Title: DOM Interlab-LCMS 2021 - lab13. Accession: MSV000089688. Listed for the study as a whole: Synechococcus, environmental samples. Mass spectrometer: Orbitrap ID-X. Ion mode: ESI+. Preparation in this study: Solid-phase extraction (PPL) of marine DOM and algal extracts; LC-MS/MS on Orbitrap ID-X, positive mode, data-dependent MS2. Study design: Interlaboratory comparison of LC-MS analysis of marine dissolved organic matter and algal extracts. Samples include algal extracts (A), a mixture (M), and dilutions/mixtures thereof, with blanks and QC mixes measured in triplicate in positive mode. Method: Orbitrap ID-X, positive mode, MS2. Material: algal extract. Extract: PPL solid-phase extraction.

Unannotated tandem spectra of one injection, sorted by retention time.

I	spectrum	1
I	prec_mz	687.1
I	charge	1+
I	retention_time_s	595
|#|m/z|abundance|
|:-:|:-:|:-:|
|1|113.2|4|
|2|173.5|27|
|3|217.4|3|
|4|225.4|3|
|5|235.4|4|
|6|271.5|15|
|7|272.5|4|
|8|327.6|100|
|9|328.6|23|
|10|345.6|5|

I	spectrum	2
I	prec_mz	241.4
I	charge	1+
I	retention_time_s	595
|#|m/z|abundance|
|:-:|:-:|:-:|
|1|81.2|10|
|2|93.2|18|
|3|95.2|21|
|4|107.2|12|
|5|135.3|32|
|6|145.2|20|
|7|163.3|65|
|8|173.5|13|
|9|181.3|16|
|10|227.4|100|

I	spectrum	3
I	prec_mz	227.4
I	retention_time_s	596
|#|m/z|abundance|
|:-:|:-:|:-:|
|1|79.1|27|
|2|81.2|31|
|3|93.2|40|
|4|95.2|48|
|5|107.2|36|
|6|120.1|56|
|7|135.3|67|
|8|145.2|36|
|9|163.3|100|
|10|227.4|99|

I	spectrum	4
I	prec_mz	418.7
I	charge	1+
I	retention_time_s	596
|#|m/z|abundance|
|:-:|:-:|:-:|
|1|136.2|100|
|2|137.2|4|
|3|251.4|4|
|4|418.7|56|
|5|418.7|6|

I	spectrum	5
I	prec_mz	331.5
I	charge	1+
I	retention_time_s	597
|#|m/z|abundance|
|:-:|:-:|:-:|
|1|149.2|21|
|2|229.4|100|
|3|257.4|28|
|4|271.4|34|
|5|299.4|22|
|6|303.5|53|
|7|331.5|17|
|8|331.5|18|
|9|331.5|21|
|10|331.6|15|

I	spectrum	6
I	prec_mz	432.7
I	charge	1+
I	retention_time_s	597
|#|m/z|abundance|
|:-:|:-:|:-:|
|1|136.2|100|
|2|137.2|4|
|3|164.3|7|
|4|414.7|4|
|5|432.7|77|

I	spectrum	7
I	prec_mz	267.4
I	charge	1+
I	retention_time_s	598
|#|m/z|abundance|
|:-:|:-:|:-:|
|1|95.1|15|
|2|103.1|29|
|3|123.2|14|
|4|147.3|9|
|5|165.3|100|
|6|193.3|27|
|7|226.4|10|
|8|249.4|46|
|9|253.4|9|
|10|267.4|63|

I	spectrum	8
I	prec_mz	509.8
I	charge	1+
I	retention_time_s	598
|#|m/z|abundance|
|:-:|:-:|:-:|
|1|173.5|39|
|2|219.4|19|
|3|237.5|54|
|4|238.5|13|
|5|311.6|48|
|6|312.6|16|
|7|329.6|100|
|8|330.6|33|
|9|509.8|14|
|10|509.8|13|

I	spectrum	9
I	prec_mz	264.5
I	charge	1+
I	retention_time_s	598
|#|m/z|abundance|
|:-:|:-:|:-:|
|1|109.2|10|
|2|121.2|7|
|3|123.2|15|
|4|177.2|5|
|5|219.4|14|
|6|246.4|6|
|7|246.5|100|
|8|264.4|8|
|9|264.5|9|
|10|264.5|18|

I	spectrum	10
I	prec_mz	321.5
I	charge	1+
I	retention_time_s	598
|#|m/z|abundance|
|:-:|:-:|:-:|
|1|93.2|16|
|2|101.2|23|
|3|121.2|19|
|4|129.2|19|
|5|135.2|19|
|6|173.5|21|
|7|271.4|48|
|8|289.5|100|
|9|321.6|18|
|10|321.6|21|

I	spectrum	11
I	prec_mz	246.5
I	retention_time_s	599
|#|m/z|abundance|
|:-:|:-:|:-:|
|1|91.1|5|
|2|115.1|7|
|3|133.1|5|
|4|173.5|9|
|5|177.1|13|
|6|186.3|35|
|7|187.3|4|
|8|228.5|4|
|9|246.5|100|
|10|246.5|37|

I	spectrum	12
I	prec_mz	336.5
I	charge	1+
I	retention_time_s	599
|#|m/z|abundance|
|:-:|:-:|:-:|
|1|95.2|18|
|2|101.2|100|
|3|129.2|86|
|4|131.2|17|
|5|205.3|12|
|6|223.4|21|
|7|241.3|30|
|8|259.4|60|
|9|319.4|38|
|10|336.5|14|

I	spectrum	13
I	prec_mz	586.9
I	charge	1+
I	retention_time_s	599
|#|m/z|abundance|
|:-:|:-:|:-:|
|1|95.2|15|
|2|141.2|21|
|3|173.5|8|
|4|205.4|9|
|5|251.4|30|
|6|325.6|100|
|7|326.6|25|
|8|551.8|71|
|9|552.8|30|
|10|586.9|8|

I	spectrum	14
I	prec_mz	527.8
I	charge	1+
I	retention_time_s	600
|#|m/z|abundance|
|:-:|:-:|:-:|
|1|89.1|3|
|2|95.2|2|
|3|101.2|7|
|4|173.5|2|
|5|173.5|10|
|6|173.6|3|
|7|327.5|2|
|8|332.8|2|
|9|365.6|2|
|10|527.8|100|

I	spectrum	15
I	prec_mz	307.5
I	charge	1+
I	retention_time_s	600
|#|m/z|abundance|
|:-:|:-:|:-:|
|1|81.2|7|
|2|123.2|6|
|3|173.5|12|
|4|271.4|9|
|5|275.5|12|
|6|289.5|14|
|7|307.5|100|
|8|307.5|37|
|9|307.5|8|
|10|307.6|6|

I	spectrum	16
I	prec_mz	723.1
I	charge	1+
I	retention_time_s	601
|#|m/z|abundance|
|:-:|:-:|:-:|
|1|95.2|6|
|2|173.5|21|
|3|217.4|29|
|4|235.4|34|
|5|309.5|9|
|6|327.6|12|
|7|345.6|12|
|8|363.6|100|
|9|364.6|27|
|10|381.6|15|

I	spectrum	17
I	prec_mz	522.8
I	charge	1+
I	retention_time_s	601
|#|m/z|abundance|
|:-:|:-:|:-:|
|1|81.2|4|
|2|95.2|7|
|3|109.2|4|
|4|135.3|3|
|5|141.2|12|
|6|155.3|4|
|7|173.5|4|
|8|251.4|20|
|9|325.6|100|
|10|326.6|34|

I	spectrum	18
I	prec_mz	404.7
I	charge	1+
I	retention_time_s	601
|#|m/z|abundance|
|:-:|:-:|:-:|
|1|71.2|5|
|2|107.2|4|
|3|108.2|19|
|4|122.2|40|
|5|125.2|5|
|6|173.5|5|
|7|173.5|6|
|8|183.3|4|
|9|404.7|11|
|10|404.7|100|

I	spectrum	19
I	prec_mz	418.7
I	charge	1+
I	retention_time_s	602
|#|m/z|abundance|
|:-:|:-:|:-:|
|1|122.2|3|
|2|136.2|100|
|3|137.2|4|
|4|201.3|4|
|5|401.6|3|
|6|418.7|53|
|7|418.7|11|

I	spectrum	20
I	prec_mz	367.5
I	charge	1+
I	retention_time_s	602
|#|m/z|abundance|
|:-:|:-:|:-:|
|1|83.1|12|
|2|173.5|24|
|3|251.3|100|
|4|252.3|16|
|5|327.4|63|
|6|327.5|23|
|7|367.5|11|
|8|367.6|39|
|9|367.6|53|
|10|367.7|39|

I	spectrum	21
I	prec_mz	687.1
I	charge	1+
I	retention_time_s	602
|#|m/z|abundance|
|:-:|:-:|:-:|
|1|127.2|4|
|2|173.5|18|
|3|235.4|5|
|4|271.5|9|
|5|327.6|100|
|6|328.6|26|
|7|345.6|7|

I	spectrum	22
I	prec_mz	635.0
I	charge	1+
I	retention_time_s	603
|#|m/z|abundance|
|:-:|:-:|:-:|
|1|123.2|8|
|2|173.5|36|
|3|245.5|12|
|4|263.5|34|
|5|355.6|100|
|6|356.6|29|
|7|581.9|20|
|8|582.9|9|
|9|599.9|29|
|10|600.9|11|

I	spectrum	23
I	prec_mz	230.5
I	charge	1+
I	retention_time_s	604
|#|m/z|abundance|
|:-:|:-:|:-:|
|1|57.1|8|
|2|58.1|100|
|3|59.1|29|
|4|62.1|18|
|5|106.1|23|
|6|150.1|10|
|7|168.1|7|
|8|173.5|9|
|9|191.2|10|
|10|213.5|10|

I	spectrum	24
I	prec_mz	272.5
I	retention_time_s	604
|#|m/z|abundance|
|:-:|:-:|:-:|
|1|58.1|14|
|2|59.1|2|
|3|69.1|23|
|4|133.2|2|
|5|173.5|2|
|6|173.5|7|
|7|173.5|3|
|8|230.5|7|
|9|231.5|52|
|10|272.5|100|

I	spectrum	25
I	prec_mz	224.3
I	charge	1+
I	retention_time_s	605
|#|m/z|abundance|
|:-:|:-:|:-:|
|1|58.1|14|
|2|79.1|16|
|3|93.2|57|
|4|114.1|79|
|5|121.2|28|
|6|132.1|13|
|7|142.1|45|
|8|160.1|17|
|9|165.2|39|
|10|224.4|100|

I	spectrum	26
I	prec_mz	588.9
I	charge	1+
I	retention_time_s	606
|#|m/z|abundance|
|:-:|:-:|:-:|
|1|173.5|17|
|2|173.5|16|
|3|237.5|12|
|4|271.5|24|
|5|272.5|25|
|6|327.6|67|
|7|328.6|100|
|8|329.6|17|
|9|554.8|35|
|10|555.8|13|

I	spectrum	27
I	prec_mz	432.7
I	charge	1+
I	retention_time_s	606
|#|m/z|abundance|
|:-:|:-:|:-:|
|1|97.2|18|
|2|107.2|18|
|3|124.2|100|
|4|125.2|24|
|5|135.2|12|
|6|136.2|52|
|7|137.2|22|
|8|152.2|14|
|9|173.5|78|
|10|203.3|14|

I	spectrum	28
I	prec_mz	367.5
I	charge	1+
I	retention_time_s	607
|#|m/z|abundance|
|:-:|:-:|:-:|
|1|173.5|5|
|2|233.3|4|
|3|251.3|100|
|4|252.3|13|
|5|291.4|6|
|6|292.4|3|
|7|327.4|11|
|8|367.6|10|
|9|367.7|6|

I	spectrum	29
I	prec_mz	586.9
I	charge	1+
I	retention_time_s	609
|#|m/z|abundance|
|:-:|:-:|:-:|
|1|113.2|7|
|2|141.3|12|
|3|155.3|50|
|4|173.5|13|
|5|223.4|19|
|6|251.4|13|
|7|325.6|100|
|8|326.6|22|
|9|551.8|60|
|10|552.8|25|

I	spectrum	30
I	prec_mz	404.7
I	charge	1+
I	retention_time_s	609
|#|m/z|abundance|
|:-:|:-:|:-:|
|1|122.2|57|
|2|167.2|23|
|3|173.5|21|
|4|183.3|9|
|5|185.3|20|
|6|203.3|11|
|7|227.4|18|
|8|369.6|10|
|9|404.7|10|
|10|404.7|100|

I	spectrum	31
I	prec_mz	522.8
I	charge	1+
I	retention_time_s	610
|#|m/z|abundance|
|:-:|:-:|:-:|
|1|113.2|4|
|2|141.3|6|
|3|155.3|19|
|4|223.4|10|
|5|251.4|12|
|6|252.5|3|
|7|325.6|100|
|8|326.6|32|
|9|343.6|5|

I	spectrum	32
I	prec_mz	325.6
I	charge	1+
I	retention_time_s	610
|#|m/z|abundance|
|:-:|:-:|:-:|
|1|81.2|37|
|2|125.2|30|
|3|141.3|50|
|4|155.3|100|
|5|223.4|40|
|6|225.5|28|
|7|251.4|25|
|8|284.6|46|
|9|325.6|59|
|10|325.6|42|

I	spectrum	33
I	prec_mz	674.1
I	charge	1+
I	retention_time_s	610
|#|m/z|abundance|
|:-:|:-:|:-:|
|1|125.2|3|
|2|137.2|57|
|3|138.2|3|
|4|173.5|4|
|5|173.5|4|
|6|387.6|36|
|7|388.6|9|
|8|405.7|26|
|9|406.7|7|
|10|674.1|100|

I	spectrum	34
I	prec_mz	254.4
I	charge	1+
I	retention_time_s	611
|#|m/z|abundance|
|:-:|:-:|:-:|
|1|69.1|4|
|2|166.3|14|
|3|194.3|100|
|4|198.3|37|
|5|222.4|4|
|6|254.4|19|
|7|254.4|13|

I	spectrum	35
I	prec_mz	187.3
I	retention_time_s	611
|#|m/z|abundance|
|:-:|:-:|:-:|
|1|52.4|4|
|2|55.1|16|
|3|83.2|28|
|4|88.1|100|
|5|120.1|7|
|6|145.2|4|
|7|146.2|7|
|8|173.5|5|
|9|173.5|13|
|10|187.3|44|

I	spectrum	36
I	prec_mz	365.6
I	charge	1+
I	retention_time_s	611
|#|m/z|abundance|
|:-:|:-:|:-:|
|1|101.2|10|
|2|109.2|11|
|3|121.2|12|
|4|139.2|8|
|5|191.3|10|
|6|193.3|9|
|7|249.4|21|
|8|349.4|12|
|9|365.6|20|
|10|365.6|100|

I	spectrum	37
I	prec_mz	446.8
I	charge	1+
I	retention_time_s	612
|#|m/z|abundance|
|:-:|:-:|:-:|
|1|125.2|4|
|2|136.2|100|
|3|137.2|4|
|4|173.5|7|
|5|178.3|4|
|6|186.3|3|
|7|246.4|3|
|8|446.8|78|

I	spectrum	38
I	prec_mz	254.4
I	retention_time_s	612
|#|m/z|abundance|
|:-:|:-:|:-:|
|1|91.1|4|
|2|166.3|14|
|3|173.5|7|
|4|194.3|100|
|5|198.3|76|
|6|208.4|3|
|7|222.4|3|
|8|254.4|42|
|9|254.4|13|

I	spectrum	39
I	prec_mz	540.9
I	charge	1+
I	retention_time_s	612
|#|m/z|abundance|
|:-:|:-:|:-:|
|1|95.2|19|
|2|109.2|24|
|3|155.3|15|
|4|173.3|17|
|5|173.5|45|
|6|217.4|43|
|7|229.4|100|
|8|230.4|16|
|9|235.4|47|
|10|327.6|22|

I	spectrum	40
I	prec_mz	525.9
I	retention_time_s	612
|#|m/z|abundance|
|:-:|:-:|:-:|
|1|95.2|11|
|2|109.2|10|
|3|173.5|43|
|4|271.5|16|
|5|272.5|18|
|6|327.5|8|
|7|327.6|42|
|8|328.6|100|
|9|329.6|28|
|10|525.8|22|

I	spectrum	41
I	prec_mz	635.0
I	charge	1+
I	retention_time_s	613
|#|m/z|abundance|
|:-:|:-:|:-:|
|1|97.2|7|
|2|245.5|11|
|3|263.5|21|
|4|299.6|12|
|5|355.6|100|
|6|356.6|19|
|7|373.7|15|
|8|581.9|19|
|9|599.9|53|
|10|600.9|12|

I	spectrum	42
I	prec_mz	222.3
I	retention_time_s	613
|#|m/z|abundance|
|:-:|:-:|:-:|
|1|58.1|19|
|2|91.1|13|
|3|112.1|16|
|4|119.2|17|
|5|135.2|14|
|6|135.3|14|
|7|163.3|11|
|8|178.3|14|
|9|181.3|100|
|10|222.3|46|

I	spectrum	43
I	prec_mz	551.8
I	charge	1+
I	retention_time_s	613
|#|m/z|abundance|
|:-:|:-:|:-:|
|1|109.2|14|
|2|121.2|17|
|3|125.2|49|
|4|135.3|14|
|5|173.5|15|
|6|215.4|14|
|7|251.4|100|
|8|252.5|25|
|9|325.6|30|
|10|551.8|96|

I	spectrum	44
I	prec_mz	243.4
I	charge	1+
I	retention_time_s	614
|#|m/z|abundance|
|:-:|:-:|:-:|
|1|81.2|25|
|2|119.2|20|
|3|123.2|16|
|4|147.3|77|
|5|157.3|18|
|6|165.3|38|
|7|173.5|13|
|8|175.3|26|
|9|193.3|19|
|10|229.4|100|

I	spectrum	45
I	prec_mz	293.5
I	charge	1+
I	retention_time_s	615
|#|m/z|abundance|
|:-:|:-:|:-:|
|1|81.2|67|
|2|99.1|58|
|3|109.2|59|
|4|123.2|29|
|5|137.2|39|
|6|151.3|29|
|7|165.3|44|
|8|173.5|43|
|9|183.3|100|
|10|293.5|28|

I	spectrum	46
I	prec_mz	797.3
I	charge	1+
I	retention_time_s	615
|#|m/z|abundance|
|:-:|:-:|:-:|
|1|146.9|13|
|2|173.5|13|
|3|290.5|23|
|4|308.5|16|
|5|382.6|20|
|6|617.1|100|
|7|618.1|77|
|8|779.3|52|
|9|780.3|48|
|10|797.3|64|

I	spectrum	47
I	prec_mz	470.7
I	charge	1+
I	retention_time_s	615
|#|m/z|abundance|
|:-:|:-:|:-:|
|1|257.4|42|
|2|285.4|38|
|3|317.5|72|
|4|318.5|12|
|5|408.6|44|
|6|409.6|11|
|7|421.6|9|
|8|425.7|13|
|9|453.7|18|
|10|470.7|100|

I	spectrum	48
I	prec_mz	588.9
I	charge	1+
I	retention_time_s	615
|#|m/z|abundance|
|:-:|:-:|:-:|
|1|97.2|5|
|2|173.5|5|
|3|217.4|5|
|4|253.5|6|
|5|271.5|29|
|6|272.5|6|
|7|327.6|100|
|8|328.6|25|
|9|553.8|30|
|10|554.8|12|

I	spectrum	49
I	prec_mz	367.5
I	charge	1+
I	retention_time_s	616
|#|m/z|abundance|
|:-:|:-:|:-:|
|1|101.2|13|
|2|173.5|12|
|3|173.5|5|
|4|177.2|5|
|5|222.3|19|
|6|251.3|56|
|7|252.3|100|
|8|253.3|11|
|9|327.4|24|
|10|328.4|5|

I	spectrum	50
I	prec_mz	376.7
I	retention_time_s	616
|#|m/z|abundance|
|:-:|:-:|:-:|
|1|121.2|7|
|2|125.2|8|
|3|153.2|7|
|4|173.5|32|
|5|195.3|15|
|6|335.5|7|
|7|376.6|9|
|8|376.6|11|
|9|376.7|12|
|10|376.7|100|

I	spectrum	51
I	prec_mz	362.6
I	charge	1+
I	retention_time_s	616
|#|m/z|abundance|
|:-:|:-:|:-:|
|1|67.1|23|
|2|97.2|20|
|3|109.2|55|
|4|155.3|44|
|5|173.3|100|
|6|187.3|84|
|7|195.3|20|
|8|203.3|29|
|9|277.5|46|
|10|309.5|23|

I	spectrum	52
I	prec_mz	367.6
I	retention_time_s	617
|#|m/z|abundance|
|:-:|:-:|:-:|
|1|153.2|3|
|2|251.3|100|
|3|252.3|13|
|4|292.4|4|
|5|367.6|12|

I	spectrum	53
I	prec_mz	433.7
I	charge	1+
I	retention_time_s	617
|#|m/z|abundance|
|:-:|:-:|:-:|
|1|136.2|11|
|2|137.2|100|
|3|173.5|6|
|4|173.5|11|
|5|251.4|6|
|6|415.7|9|
|7|433.6|8|
|8|433.7|11|
|9|433.7|28|
|10|433.8|38|

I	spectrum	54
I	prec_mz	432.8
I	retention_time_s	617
|#|m/z|abundance|
|:-:|:-:|:-:|
|1|69.1|4|
|2|109.2|3|
|3|125.2|4|
|4|136.2|4|
|5|136.2|36|
|6|137.2|48|
|7|150.3|3|
|8|164.3|14|
|9|415.7|8|
|10|432.8|100|

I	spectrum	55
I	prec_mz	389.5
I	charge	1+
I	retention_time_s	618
|#|m/z|abundance|
|:-:|:-:|:-:|
|1|149.2|6|
|2|173.5|12|
|3|173.5|6|
|4|273.3|46|
|5|389.5|7|
|6|389.5|100|
|7|389.6|5|
|8|389.6|15|
|9|389.6|8|
|10|389.7|11|

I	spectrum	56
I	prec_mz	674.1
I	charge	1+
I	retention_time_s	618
|#|m/z|abundance|
|:-:|:-:|:-:|
|1|113.2|3|
|2|137.2|62|
|3|138.2|2|
|4|173.5|10|
|5|387.6|25|
|6|388.6|6|
|7|405.7|32|
|8|406.7|9|
|9|674.1|100|

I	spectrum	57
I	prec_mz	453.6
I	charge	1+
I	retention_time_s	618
|#|m/z|abundance|
|:-:|:-:|:-:|
|1|107.2|3|
|2|173.5|7|
|3|173.5|7|
|4|195.3|23|
|5|281.4|63|
|6|282.4|9|
|7|367.5|33|
|8|368.5|6|
|9|413.6|3|
|10|453.6|100|

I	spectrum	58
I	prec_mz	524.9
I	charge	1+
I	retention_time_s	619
|#|m/z|abundance|
|:-:|:-:|:-:|
|1|95.2|3|
|2|97.2|4|
|3|217.4|4|
|4|271.5|27|
|5|272.5|6|
|6|327.6|100|
|7|328.6|30|
|8|345.6|3|

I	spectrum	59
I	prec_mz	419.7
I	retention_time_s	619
|#|m/z|abundance|
|:-:|:-:|:-:|
|1|71.2|10|
|2|122.2|11|
|3|136.2|5|
|4|137.2|100|
|5|149.2|11|
|6|203.3|10|
|7|419.6|5|
|8|419.7|6|
|9|419.7|25|
|10|419.7|42|

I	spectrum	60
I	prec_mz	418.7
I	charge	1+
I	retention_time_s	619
|#|m/z|abundance|
|:-:|:-:|:-:|
|1|71.2|6|
|2|122.2|28|
|3|129.2|7|
|4|136.2|23|
|5|137.2|44|
|6|149.2|7|
|7|173.5|5|
|8|201.3|15|
|9|401.6|7|
|10|418.7|100|

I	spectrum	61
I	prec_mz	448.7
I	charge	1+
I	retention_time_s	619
|#|m/z|abundance|
|:-:|:-:|:-:|
|1|69.1|100|
|2|138.2|7|
|3|155.2|35|
|4|173.5|6|
|5|173.5|25|
|6|173.5|5|
|7|241.3|5|
|8|448.7|8|
|9|448.8|7|
|10|448.8|15|

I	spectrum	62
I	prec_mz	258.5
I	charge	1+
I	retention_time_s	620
|#|m/z|abundance|
|:-:|:-:|:-:|
|1|81.2|11|
|2|83.2|12|
|3|95.2|12|
|4|107.2|9|
|5|121.2|8|
|6|163.3|21|
|7|173.3|9|
|8|180.4|21|
|9|181.3|10|
|10|226.4|100|

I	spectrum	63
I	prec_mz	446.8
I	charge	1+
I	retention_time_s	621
|#|m/z|abundance|
|:-:|:-:|:-:|
|1|95.2|6|
|2|109.2|9|
|3|136.2|100|
|4|150.2|18|
|5|150.2|11|
|6|173.5|10|
|7|446.7|6|
|8|446.7|9|
|9|446.8|81|
|10|446.8|25|

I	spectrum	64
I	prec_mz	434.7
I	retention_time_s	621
|#|m/z|abundance|
|:-:|:-:|:-:|
|1|71.2|12|
|2|89.1|20|
|3|124.2|73|
|4|137.2|15|
|5|141.3|14|
|6|227.4|15|
|7|434.7|12|
|8|434.7|100|
|9|434.8|20|
|10|434.8|14|

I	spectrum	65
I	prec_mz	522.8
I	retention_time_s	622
|#|m/z|abundance|
|:-:|:-:|:-:|
|1|121.2|7|
|2|135.3|6|
|3|139.2|5|
|4|173.5|5|
|5|205.4|15|
|6|233.4|5|
|7|251.4|5|
|8|325.6|100|
|9|326.6|32|
|10|343.6|4|

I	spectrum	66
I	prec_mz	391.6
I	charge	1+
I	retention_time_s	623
|#|m/z|abundance|
|:-:|:-:|:-:|
|1|71.2|7|
|2|149.2|53|
|3|153.2|30|
|4|167.2|7|
|5|173.5|8|
|6|173.5|8|
|7|195.3|100|
|8|196.3|10|
|9|391.6|6|
|10|391.6|12|

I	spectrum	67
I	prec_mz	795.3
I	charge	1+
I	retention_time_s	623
|#|m/z|abundance|
|:-:|:-:|:-:|
|1|146.8|7|
|2|173.5|10|
|3|290.5|30|
|4|364.6|11|
|5|382.6|9|
|6|407.0|7|
|7|509.0|7|
|8|633.1|100|
|9|634.1|77|
|10|795.3|94|

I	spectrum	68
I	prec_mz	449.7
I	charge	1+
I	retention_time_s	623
|#|m/z|abundance|
|:-:|:-:|:-:|
|1|81.2|3|
|2|109.2|3|
|3|153.2|100|
|4|154.2|3|
|5|173.5|6|
|6|279.5|14|
|7|280.5|3|
|8|431.7|26|
|9|432.7|5|
|10|449.7|21|

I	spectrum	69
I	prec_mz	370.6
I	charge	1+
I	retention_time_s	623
|#|m/z|abundance|
|:-:|:-:|:-:|
|1|129.2|22|
|2|139.2|24|
|3|167.3|32|
|4|173.3|27|
|5|173.5|42|
|6|195.3|37|
|7|209.4|28|
|8|317.5|43|
|9|335.6|51|
|10|353.6|100|

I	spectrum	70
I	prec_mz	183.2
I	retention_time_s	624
|#|m/z|abundance|
|:-:|:-:|:-:|
|1|57.0|15|
|2|60.0|31|
|3|73.0|16|
|4|114.1|81|
|5|119.1|74|
|6|132.1|36|
|7|142.1|10|
|8|142.1|100|
|9|155.1|48|
|10|173.5|14|

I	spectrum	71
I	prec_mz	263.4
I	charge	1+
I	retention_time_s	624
|#|m/z|abundance|
|:-:|:-:|:-:|
|1|81.2|6|
|2|121.2|6|
|3|137.2|6|
|4|169.2|7|
|5|189.3|9|
|6|193.2|22|
|7|217.3|13|
|8|221.3|7|
|9|263.4|100|
|10|263.5|53|

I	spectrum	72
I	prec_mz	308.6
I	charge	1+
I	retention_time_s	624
|#|m/z|abundance|
|:-:|:-:|:-:|
|1|59.1|10|
|2|81.2|3|
|3|85.1|7|
|4|95.2|5|
|5|109.2|6|
|6|121.2|4|
|7|173.5|16|
|8|208.4|3|
|9|291.5|5|
|10|308.6|100|

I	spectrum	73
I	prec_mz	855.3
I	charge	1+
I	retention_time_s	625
|#|m/z|abundance|
|:-:|:-:|:-:|
|1|141.2|20|
|2|173.5|10|
|3|173.5|43|
|4|227.4|27|
|5|245.4|27|
|6|251.4|15|
|7|325.6|30|
|8|326.6|12|
|9|495.8|100|
|10|496.8|70|

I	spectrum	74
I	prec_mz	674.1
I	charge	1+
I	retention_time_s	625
|#|m/z|abundance|
|:-:|:-:|:-:|
|1|113.2|4|
|2|137.2|79|
|3|173.5|28|
|4|251.4|4|
|5|387.6|19|
|6|405.7|30|
|7|406.7|7|
|8|471.4|4|
|9|674.1|5|
|10|674.1|100|

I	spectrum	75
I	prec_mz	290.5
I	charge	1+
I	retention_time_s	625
|#|m/z|abundance|
|:-:|:-:|:-:|
|1|111.2|24|
|2|135.3|8|
|3|153.3|19|
|4|163.3|30|
|5|181.3|43|
|6|191.3|49|
|7|209.3|20|
|8|227.4|100|
|9|241.4|50|
|10|290.5|9|

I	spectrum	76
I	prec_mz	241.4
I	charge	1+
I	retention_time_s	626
|#|m/z|abundance|
|:-:|:-:|:-:|
|1|83.1|44|
|2|111.2|95|
|3|111.2|27|
|4|135.3|38|
|5|153.3|81|
|6|163.3|86|
|7|181.3|100|
|8|191.3|69|
|9|209.3|40|
|10|227.4|48|

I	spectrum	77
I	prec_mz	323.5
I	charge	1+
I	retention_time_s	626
|#|m/z|abundance|
|:-:|:-:|:-:|
|1|119.2|22|
|2|133.2|8|
|3|161.3|15|
|4|245.4|16|
|5|255.4|6|
|6|273.5|100|
|7|274.5|13|
|8|291.5|20|
|9|305.5|8|
|10|323.6|7|

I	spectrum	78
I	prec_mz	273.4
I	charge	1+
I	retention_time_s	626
|#|m/z|abundance|
|:-:|:-:|:-:|
|1|111.2|75|
|2|119.2|25|
|3|135.3|23|
|4|153.3|48|
|5|163.3|67|
|6|181.3|100|
|7|191.3|87|
|8|209.3|69|
|9|227.4|96|
|10|273.5|32|

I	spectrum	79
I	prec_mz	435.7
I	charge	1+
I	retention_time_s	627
|#|m/z|abundance|
|:-:|:-:|:-:|
|1|109.2|4|
|2|125.2|6|
|3|135.3|4|
|4|153.2|100|
|5|154.2|4|
|6|173.5|6|
|7|173.5|11|
|8|251.5|12|
|9|403.6|16|
|10|435.7|29|

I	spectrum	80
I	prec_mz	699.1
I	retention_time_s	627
|#|m/z|abundance|
|:-:|:-:|:-:|
|1|86.9|3|
|2|125.3|3|
|3|137.2|4|
|4|173.5|21|
|5|173.5|12|
|6|428.6|7|
|7|490.7|3|
|8|511.8|15|
|9|512.8|8|
|10|699.1|100|

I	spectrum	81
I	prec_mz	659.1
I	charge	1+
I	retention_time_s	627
|#|m/z|abundance|
|:-:|:-:|:-:|
|1|93.2|8|
|2|146.8|8|
|3|146.9|9|
|4|170.3|58|
|5|173.5|10|
|6|244.4|26|
|7|309.5|51|
|8|310.6|11|
|9|478.8|100|
|10|479.8|24|

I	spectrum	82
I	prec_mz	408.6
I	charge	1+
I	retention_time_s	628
|#|m/z|abundance|
|:-:|:-:|:-:|
|1|109.2|8|
|2|133.2|8|
|3|153.2|20|
|4|173.5|15|
|5|173.5|8|
|6|179.3|9|
|7|195.3|100|
|8|195.3|9|
|9|196.3|10|
|10|408.6|18|

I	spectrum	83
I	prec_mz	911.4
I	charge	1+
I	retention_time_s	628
|#|m/z|abundance|
|:-:|:-:|:-:|
|1|173.5|100|
|2|245.4|20|
|3|299.4|12|
|4|301.5|23|
|5|309.5|10|
|6|325.6|28|
|7|533.9|12|
|8|534.9|19|
|9|551.9|49|
|10|552.9|54|

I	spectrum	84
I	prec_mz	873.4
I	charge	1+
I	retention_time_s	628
|#|m/z|abundance|
|:-:|:-:|:-:|
|1|173.5|100|
|2|227.4|26|
|3|245.4|25|
|4|309.5|19|
|5|399.6|14|
|6|480.8|10|
|7|548.9|13|
|8|549.9|21|
|9|652.9|12|
|10|786.4|13|

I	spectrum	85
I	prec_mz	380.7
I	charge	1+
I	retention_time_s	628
|#|m/z|abundance|
|:-:|:-:|:-:|
|1|84.1|16|
|2|89.1|11|
|3|95.2|12|
|4|102.2|11|
|5|191.3|12|
|6|196.4|14|
|7|280.5|19|
|8|380.6|10|
|9|380.6|16|
|10|380.7|100|

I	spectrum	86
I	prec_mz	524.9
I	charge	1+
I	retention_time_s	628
|#|m/z|abundance|
|:-:|:-:|:-:|
|1|95.2|4|
|2|97.2|4|
|3|99.2|3|
|4|173.5|7|
|5|217.4|4|
|6|235.4|5|
|7|271.5|20|
|8|272.5|4|
|9|327.6|100|
|10|328.6|28|

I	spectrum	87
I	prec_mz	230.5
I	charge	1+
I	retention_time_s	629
|#|m/z|abundance|
|:-:|:-:|:-:|
|1|57.1|10|
|2|58.1|79|
|3|80.0|6|
|4|122.1|15|
|5|146.8|10|
|6|146.9|8|
|7|173.5|11|
|8|212.4|8|
|9|230.4|8|
|10|230.5|100|

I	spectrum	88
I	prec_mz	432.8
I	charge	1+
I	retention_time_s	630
|#|m/z|abundance|
|:-:|:-:|:-:|
|1|83.2|4|
|2|109.2|4|
|3|136.2|41|
|4|136.2|38|
|5|137.2|67|
|6|164.3|5|
|7|173.5|6|
|8|415.7|44|
|9|432.7|23|
|10|432.8|100|

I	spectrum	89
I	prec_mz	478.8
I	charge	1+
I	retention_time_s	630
|#|m/z|abundance|
|:-:|:-:|:-:|
|1|266.5|8|
|2|284.6|46|
|3|285.6|8|
|4|302.6|33|
|5|303.6|6|
|6|326.6|11|
|7|344.7|7|
|8|367.7|8|
|9|460.8|16|
|10|478.8|100|

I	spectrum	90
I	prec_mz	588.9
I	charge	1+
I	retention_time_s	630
|#|m/z|abundance|
|:-:|:-:|:-:|
|1|95.2|5|
|2|173.5|9|
|3|217.4|6|
|4|225.4|5|
|5|271.5|29|
|6|272.5|5|
|7|327.6|100|
|8|328.6|23|
|9|553.8|35|
|10|554.8|15|

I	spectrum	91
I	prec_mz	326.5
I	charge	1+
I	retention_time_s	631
|#|m/z|abundance|
|:-:|:-:|:-:|
|1|81.2|7|
|2|173.5|7|
|3|178.3|7|
|4|206.4|100|
|5|234.4|25|
|6|266.4|58|
|7|291.5|8|
|8|294.5|7|
|9|326.5|9|
|10|326.7|8|

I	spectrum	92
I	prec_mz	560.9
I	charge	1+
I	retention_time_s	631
|#|m/z|abundance|
|:-:|:-:|:-:|
|1|217.4|42|
|2|218.4|9|
|3|235.4|51|
|4|236.4|12|
|5|309.5|17|
|6|327.6|27|
|7|345.6|19|
|8|363.6|100|
|9|364.6|32|
|10|381.6|11|

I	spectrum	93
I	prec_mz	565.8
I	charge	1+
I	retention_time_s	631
|#|m/z|abundance|
|:-:|:-:|:-:|
|1|155.2|12|
|2|173.5|4|
|3|259.4|5|
|4|377.6|4|
|5|529.8|100|
|6|530.8|39|
|7|565.8|46|

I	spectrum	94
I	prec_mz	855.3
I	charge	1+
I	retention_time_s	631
|#|m/z|abundance|
|:-:|:-:|:-:|
|1|125.2|11|
|2|189.3|8|
|3|227.4|31|
|4|245.4|22|
|5|251.4|22|
|6|252.5|10|
|7|325.6|24|
|8|326.6|7|
|9|495.8|100|
|10|496.8|74|

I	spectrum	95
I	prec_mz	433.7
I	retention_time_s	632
|#|m/z|abundance|
|:-:|:-:|:-:|
|1|136.2|4|
|2|137.2|100|
|3|138.2|3|
|4|173.5|6|
|5|415.7|18|
|6|416.7|4|
|7|433.6|3|
|8|433.7|3|
|9|433.7|32|
|10|433.8|10|

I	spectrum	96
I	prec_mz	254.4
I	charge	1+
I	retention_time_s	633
|#|m/z|abundance|
|:-:|:-:|:-:|
|1|87.1|4|
|2|91.1|8|
|3|146.8|6|
|4|146.9|5|
|5|173.5|5|
|6|194.3|25|
|7|198.3|100|
|8|254.4|50|
|9|254.4|4|
|10|254.5|6|

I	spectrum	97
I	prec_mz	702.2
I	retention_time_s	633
|#|m/z|abundance|
|:-:|:-:|:-:|
|1|137.2|66|
|2|173.5|19|
|3|203.3|17|
|4|313.6|81|
|5|387.6|23|
|6|405.7|11|
|7|415.7|22|
|8|433.7|10|
|9|441.8|65|
|10|702.2|100|

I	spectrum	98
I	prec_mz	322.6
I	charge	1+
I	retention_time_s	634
|#|m/z|abundance|
|:-:|:-:|:-:|
|1|81.2|2|
|2|83.2|2|
|3|86.2|11|
|4|95.2|2|
|5|173.5|2|
|6|196.4|38|
|7|197.4|3|
|8|222.4|2|
|9|273.5|6|
|10|322.6|100|

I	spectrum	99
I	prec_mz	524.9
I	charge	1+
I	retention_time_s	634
|#|m/z|abundance|
|:-:|:-:|:-:|
|1|85.2|4|
|2|113.2|5|
|3|173.5|5|
|4|217.4|4|
|5|235.4|5|
|6|271.5|17|
|7|272.5|5|
|8|327.6|100|
|9|328.6|33|
|10|345.6|5|

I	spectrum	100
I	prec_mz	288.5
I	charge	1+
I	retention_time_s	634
|#|m/z|abundance|
|:-:|:-:|:-:|
|1|107.2|6|
|2|109.1|11|
|3|161.3|12|
|4|171.2|5|
|5|179.3|5|
|6|189.3|16|
|7|207.3|17|
|8|225.3|49|
|9|239.4|9|
|10|288.6|100|

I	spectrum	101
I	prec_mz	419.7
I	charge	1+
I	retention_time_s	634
|#|m/z|abundance|
|:-:|:-:|:-:|
|1|71.2|7|
|2|137.2|100|
|3|149.2|9|
|4|173.5|6|
|5|387.6|33|
|6|388.6|5|
|7|419.6|9|
|8|419.7|5|
|9|419.7|40|
|10|419.7|4|

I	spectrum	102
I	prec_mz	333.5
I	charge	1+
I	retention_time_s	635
|#|m/z|abundance|
|:-:|:-:|:-:|
|1|89.1|100|
|2|145.3|30|
|3|173.5|16|
|4|173.5|53|
|5|173.5|18|
|6|189.2|29|
|7|293.4|36|
|8|333.5|44|
|9|333.5|60|
|10|333.6|34|

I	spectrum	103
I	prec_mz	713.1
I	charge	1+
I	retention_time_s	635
|#|m/z|abundance|
|:-:|:-:|:-:|
|1|173.5|6|
|2|183.3|11|
|3|261.5|7|
|4|279.5|20|
|5|322.6|6|
|6|353.6|100|
|7|354.6|34|
|8|371.6|9|
|9|515.9|12|
|10|713.1|6|

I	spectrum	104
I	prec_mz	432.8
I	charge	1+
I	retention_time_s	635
|#|m/z|abundance|
|:-:|:-:|:-:|
|1|71.2|4|
|2|81.2|3|
|3|136.2|14|
|4|136.2|44|
|5|137.2|7|
|6|137.3|3|
|7|141.3|3|
|8|150.3|7|
|9|432.7|6|
|10|432.8|100|

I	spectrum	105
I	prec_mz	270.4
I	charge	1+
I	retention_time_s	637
|#|m/z|abundance|
|:-:|:-:|:-:|
|1|158.2|98|
|2|173.5|7|
|3|214.3|54|
|4|270.4|100|
|5|270.6|5|

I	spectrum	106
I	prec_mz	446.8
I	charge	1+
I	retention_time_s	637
|#|m/z|abundance|
|:-:|:-:|:-:|
|1|67.1|2|
|2|97.2|3|
|3|109.2|4|
|4|150.3|35|
|5|151.3|3|
|6|173.5|6|
|7|173.5|3|
|8|178.3|11|
|9|446.8|7|
|10|446.8|100|

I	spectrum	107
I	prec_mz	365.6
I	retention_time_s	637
|#|m/z|abundance|
|:-:|:-:|:-:|
|1|95.2|11|
|2|109.2|12|
|3|173.5|18|
|4|225.5|43|
|5|245.4|10|
|6|273.5|39|
|7|347.6|20|
|8|365.6|19|
|9|365.6|100|
|10|365.7|41|

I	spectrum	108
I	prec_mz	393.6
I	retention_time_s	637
|#|m/z|abundance|
|:-:|:-:|:-:|
|1|81.2|6|
|2|191.3|6|
|3|195.3|5|
|4|302.5|5|
|5|341.5|12|
|6|376.6|100|
|7|377.6|11|
|8|393.6|22|
|9|393.6|13|
|10|393.7|5|

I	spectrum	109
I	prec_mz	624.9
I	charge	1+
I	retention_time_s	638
|#|m/z|abundance|
|:-:|:-:|:-:|
|1|173.5|22|
|2|217.4|47|
|3|235.4|61|
|4|309.5|18|
|5|327.6|38|
|6|345.6|22|
|7|363.6|100|
|8|364.6|20|
|9|589.8|35|
|10|590.8|11|

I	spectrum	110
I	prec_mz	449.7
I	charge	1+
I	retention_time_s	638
|#|m/z|abundance|
|:-:|:-:|:-:|
|1|74.2|5|
|2|109.2|4|
|3|141.3|6|
|4|153.2|100|
|5|154.2|5|
|6|173.5|9|
|7|183.3|6|
|8|279.5|5|
|9|431.7|10|
|10|449.7|18|

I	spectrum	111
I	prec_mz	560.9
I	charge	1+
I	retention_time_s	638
|#|m/z|abundance|
|:-:|:-:|:-:|
|1|95.2|7|
|2|173.5|12|
|3|217.4|34|
|4|235.4|39|
|5|236.4|11|
|6|309.5|8|
|7|327.6|20|
|8|345.6|14|
|9|363.6|100|
|10|364.6|31|

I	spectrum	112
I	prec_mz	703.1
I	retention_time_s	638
|#|m/z|abundance|
|:-:|:-:|:-:|
|1|137.2|36|
|2|152.2|16|
|3|173.5|10|
|4|173.5|10|
|5|203.3|18|
|6|313.6|58|
|7|314.6|15|
|8|441.8|47|
|9|442.8|20|
|10|703.2|100|

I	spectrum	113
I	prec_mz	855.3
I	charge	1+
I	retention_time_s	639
|#|m/z|abundance|
|:-:|:-:|:-:|
|1|146.8|12|
|2|173.5|12|
|3|205.4|10|
|4|227.4|34|
|5|228.4|12|
|6|245.4|29|
|7|325.6|22|
|8|495.8|100|
|9|496.8|83|
|10|855.3|15|

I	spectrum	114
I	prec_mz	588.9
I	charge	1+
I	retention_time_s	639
|#|m/z|abundance|
|:-:|:-:|:-:|
|1|113.2|7|
|2|173.5|11|
|3|217.4|7|
|4|235.4|7|
|5|271.5|27|
|6|272.5|6|
|7|327.6|100|
|8|328.6|26|
|9|553.8|38|
|10|554.8|15|

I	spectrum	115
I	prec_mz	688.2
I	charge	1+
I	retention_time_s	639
|#|m/z|abundance|
|:-:|:-:|:-:|
|1|137.2|66|
|2|173.5|4|
|3|173.5|8|
|4|251.4|4|
|5|387.6|30|
|6|388.6|9|
|7|405.7|10|
|8|419.7|16|
|9|420.7|4|
|10|688.2|100|

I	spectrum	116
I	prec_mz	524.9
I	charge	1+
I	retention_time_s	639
|#|m/z|abundance|
|:-:|:-:|:-:|
|1|109.2|4|
|2|127.2|6|
|3|173.5|3|
|4|217.4|6|
|5|235.4|5|
|6|253.5|4|
|7|271.5|12|
|8|327.6|100|
|9|328.6|30|
|10|345.6|3|

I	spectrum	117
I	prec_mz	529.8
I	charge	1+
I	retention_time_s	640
|#|m/z|abundance|
|:-:|:-:|:-:|
|1|123.2|3|
|2|173.5|4|
|3|176.3|1|
|4|209.4|2|
|5|218.3|3|
|6|220.3|3|
|7|262.4|25|
|8|367.6|3|
|9|466.7|2|
|10|529.8|100|

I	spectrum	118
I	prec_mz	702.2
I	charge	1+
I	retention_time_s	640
|#|m/z|abundance|
|:-:|:-:|:-:|
|1|137.2|63|
|2|152.2|7|
|3|203.3|13|
|4|313.6|50|
|5|387.6|16|
|6|405.7|11|
|7|415.7|17|
|8|433.7|15|
|9|441.8|45|
|10|702.2|100|
